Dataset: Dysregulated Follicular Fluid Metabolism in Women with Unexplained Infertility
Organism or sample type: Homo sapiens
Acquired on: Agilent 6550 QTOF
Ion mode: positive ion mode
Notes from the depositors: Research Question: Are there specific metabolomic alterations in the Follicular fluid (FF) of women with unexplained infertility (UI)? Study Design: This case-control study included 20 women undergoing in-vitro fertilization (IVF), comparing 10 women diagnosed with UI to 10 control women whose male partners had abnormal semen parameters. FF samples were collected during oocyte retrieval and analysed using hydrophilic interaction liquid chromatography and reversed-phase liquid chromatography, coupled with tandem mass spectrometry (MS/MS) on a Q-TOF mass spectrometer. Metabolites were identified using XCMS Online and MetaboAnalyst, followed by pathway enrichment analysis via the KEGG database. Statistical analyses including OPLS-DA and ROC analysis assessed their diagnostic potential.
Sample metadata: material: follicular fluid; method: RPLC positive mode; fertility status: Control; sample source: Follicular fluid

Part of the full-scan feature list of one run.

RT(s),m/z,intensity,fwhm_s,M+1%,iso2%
40,233.1130,3.2e2,22,-,-
40,285.0528,2.8e2,29,-,-
43,239.0131,8.0e2,33,-,-
43,175.1132,6.7e2,40,-,-
43,253.1020,5.0e2,17,-,-
43,184.0663,5.0e2,9,-,-
43,171.0993,4.6e2,30,-,-
43,124.0826,3.6e2,15,-,-
43,334.9070,3.3e2,20,-,-
44,195.0985,8.8e2,21,-,-
44,252.7973,6.6e2,38,-,-
44,117.0689,5.8e2,29,-,-
47,101.0786,5.7e2,29,-,-
47,134.0587,5.5e2,5,-,-
47,126.0546,5.3e2,14,-,-
47,230.1713,4.4e2,31,-,-
47,156.0994,4.2e2,30,-,-
47,438.8358,3.1e2,11,-,-
47,343.9631,2.8e2,18,-,-
47,103.0379,2.7e2,5,-,-
48,164.0449,5.0e2,12,-,-
48,219.0973,4.2e2,11,-,-
48,160.0012,3.9e2,18,-,-
48,205.1185,3.6e2,13,-,-
49,148.0388,1.0e3,39,-,-
49,120.0514,9.6e2,14,-,-
49,122.0953,6.0e2,27,-,-
49,281.2435,5.6e2,18,-,-
49,243.0802,5.3e2,16,-,-
49,135.9690,4.4e2,8,-,-
49,663.4440,3.4e2,12,-,-
49,326.0439,2.8e2,12,-,-
50,338.3367,9.1e2,23,-,-
50,120.0896,8.4e2,10,-,-
50,165.0616,7.3e2,17,-,-
50,141.0988,6.4e2,23,-,-
50,287.0491,5.6e2,44,-,-
50,128.1411,4.1e2,8,-,-
50,259.1116,4.0e2,13,-,-
50,434.8544,3.2e2,12,-,-
51,102.1259,6.2e2,13,-,-
51,221.0744,4.7e2,30,-,-
51,229.0646,4.2e2,8,-,-
51,142.0832,3.3e2,10,-,-
52,161.0685,6.5e2,29,-,-
52,129.0695,6.2e2,22,-,-
52,126.0605,4.4e2,11,-,-
52,109.0252,4.0e2,40,-,-
52,208.1296,3.7e2,10,-,-
55,126.0896,6.9e2,9,-,-
55,223.1288,4.0e2,7,-,-
59,148.9426,1.3e4,7,-,-
59,119.0477,9.5e3,11,-,-
59,114.9825,8.6e3,7,-,-
59,139.9860,7.2e3,7,-,-
59,217.0125,5.4e3,7,-,-
59,206.9840,5.2e3,7,-,-
59,159.9698,5.1e3,7,-,-
59,172.9875,4.7e3,7,-,-
59,199.9980,4.5e3,7,-,-
59,189.9687,4.4e3,7,-,-
59,131.9280,4.1e3,7,-,-
59,128.9987,4.0e3,7,-,-
59,150.9402,3.8e3,7,-,-
59,187.0027,3.8e3,7,-,-
59,133.9683,3.6e3,7,-,-
59,141.9809,2.5e3,7,-,-
59,208.9800,2.4e3,7,-,-
59,254.8954,2.1e3,7,-,-
59,286.9301,2.1e3,7,-,-
59,191.9657,2.1e3,7,-,-
59,147.9457,1.9e3,7,-,-
59,193.0447,1.8e3,7,-,-
59,284.9327,1.7e3,7,-,-
59,133.9261,1.6e3,7,-,-
59,302.9071,1.5e3,7,-,-
59,300.9107,1.5e3,7,-,-
59,215.0141,7.7e2,21,-,-
62,366.7163,3.9e3,9,-,-
62,308.7578,3.9e3,9,-,-
62,132.8878,3.0e3,9,-,-
62,310.7562,3.0e3,13,-,-
62,250.7999,2.8e3,9,-,-
62,426.6718,2.3e3,9,-,-
62,424.6735,2.3e3,9,-,-
62,364.7188,2.2e3,9,-,-
62,306.7617,2.0e3,13,-,-
65,256.8173,1.6e4,14,-,-
65,254.8200,1.1e4,14,-,-
65,198.8591,7.2e3,14,-,-
65,196.8618,6.6e3,14,-,-
69,132.9849,1.5e4,14,-,-
69,169.9835,5.2e3,26,-,-
69,191.0736,2.7e3,80,-,-
69,217.0642,2.4e3,10,-,-
69,365.1006,1.9e3,38,-,-
72,435.1094,1.5e4,12,-,-
72,476.9977,1.3e4,12,-,-
72,393.0630,1.3e4,10,-,-
72,191.0375,9.2e3,16,-,-
72,356.9977,8.2e3,16,-,-
72,409.0121,6.0e3,12,-,-
72,178.0564,4.2e3,16,-,-
72,451.1129,3.5e3,12,-,-
72,414.9556,3.1e3,19,-,-
72,516.8955,2.2e3,19,-,-
75,797.2115,1.7e4,10,-,-
75,551.1446,1.6e4,16,26,-
75,298.1505,1.6e4,16,-,-
75,532.1539,1.4e4,10,-,-
75,169.0554,1.1e4,19,-,-
75,617.0763,1.1e4,12,-,-
75,719.0151,9.9e3,16,-,-
75,775.2292,9.1e3,13,-,-
75,717.0182,8.6e3,16,-,-
75,919.1387,7.5e3,10,-,-
75,811.2218,7.3e3,16,43,-
75,921.1363,6.9e3,10,-,-
75,162.0474,5.7e3,20,-,-
75,729.1130,5.2e3,16,-,-
75,265.0802,5.0e3,13,-,-
75,579.1190,3.8e3,13,-,-
75,430.0608,3.8e3,16,-,-
75,605.0988,3.8e3,13,-,-
75,151.0453,3.1e3,19,-,-
75,869.1802,2.9e3,13,-,-
75,707.1321,2.8e3,20,-,-
75,198.0823,2.6e3,17,-,-
75,690.1392,2.0e3,12,-,-
75,470.1243,1.9e3,13,-,-
79,398.9818,1.5e4,19,-,-
79,249.1035,1.5e4,10,-,-
79,235.0661,1.4e4,13,-,-
79,210.0470,1.3e4,17,-,-
79,176.0636,1.0e4,16,-,-
79,400.9792,1.0e4,19,-,-
79,290.0710,9.8e3,13,-,-
79,529.1634,7.9e3,20,26,-
79,321.1260,7.3e3,14,-,-
79,458.9368,6.0e3,19,-,-
79,776.9737,5.5e3,16,-,-
79,282.1156,4.6e3,17,-,-
79,154.0562,3.8e3,12,-,-
79,609.1022,3.6e3,17,40,-
79,316.1323,2.8e3,13,-,-
79,460.9344,2.0e3,19,-,-
79,408.0789,1.8e3,13,-,-
79,470.0373,1.2e3,32,-,-
81,175.1160,1.6e4,27,-,-
81,158.0611,1.4e4,29,-,-
81,287.0961,1.2e4,24,16,-
81,124.0849,1.0e4,21,-,-
81,271.1105,9.8e3,14,-,-
81,185.1124,9.4e3,21,-,-
81,160.0318,9.3e3,14,-,-
81,157.0447,8.7e3,25,-,-
81,227.1222,8.7e3,17,-,-
81,156.0744,7.8e3,31,-,-
81,221.0919,7.1e3,21,-,-
81,227.0767,6.9e3,27,-,-
81,231.0810,6.8e3,32,-,-
81,222.1091,6.8e3,18,-,-
81,351.2015,6.4e3,13,-,-
81,110.0695,6.3e3,27,-,-
81,175.1412,6.0e3,24,-,-
81,184.0918,5.8e3,18,-,-
81,129.0639,5.8e3,17,-,-
81,426.1286,5.7e3,14,-,-
81,210.0141,5.6e3,13,-,-
81,258.1668,4.9e3,13,-,-
81,456.9396,4.5e3,23,-,-
81,150.1099,4.3e3,14,-,-
81,189.1314,4.0e3,20,-,-
81,145.1316,3.9e3,13,-,-
81,150.0749,3.5e3,17,-,-
81,377.0001,3.1e3,20,-,-
81,307.0421,3.1e3,31,-,-
81,408.0181,2.6e3,43,-,-
81,267.1172,2.6e3,13,-,-
81,595.0854,2.4e3,17,-,-
81,378.9960,2.3e3,23,-,-
81,192.1202,2.0e3,18,-,-
81,310.0531,2.0e3,18,-,-
81,309.0767,1.9e3,17,-,-
81,199.0907,1.8e3,13,-,-
81,255.0817,1.8e3,18,-,-
81,171.1469,1.7e3,27,-,-
81,148.0013,1.6e3,25,-,-
81,204.0057,1.4e3,25,-,-
85,166.0510,1.7e4,18,-,-
85,146.0902,1.4e4,21,-,-
85,130.0484,1.4e4,28,16,-
85,186.1098,1.1e4,21,-,-
85,314.1703,1.0e4,13,-,-
85,197.0759,7.9e3,19,-,-
85,123.0524,7.0e3,18,-,-
85,129.1007,6.1e3,29,-,-
85,147.0739,5.3e3,29,-,-
85,211.0913,4.5e3,25,-,-
85,183.0961,4.4e3,25,-,-
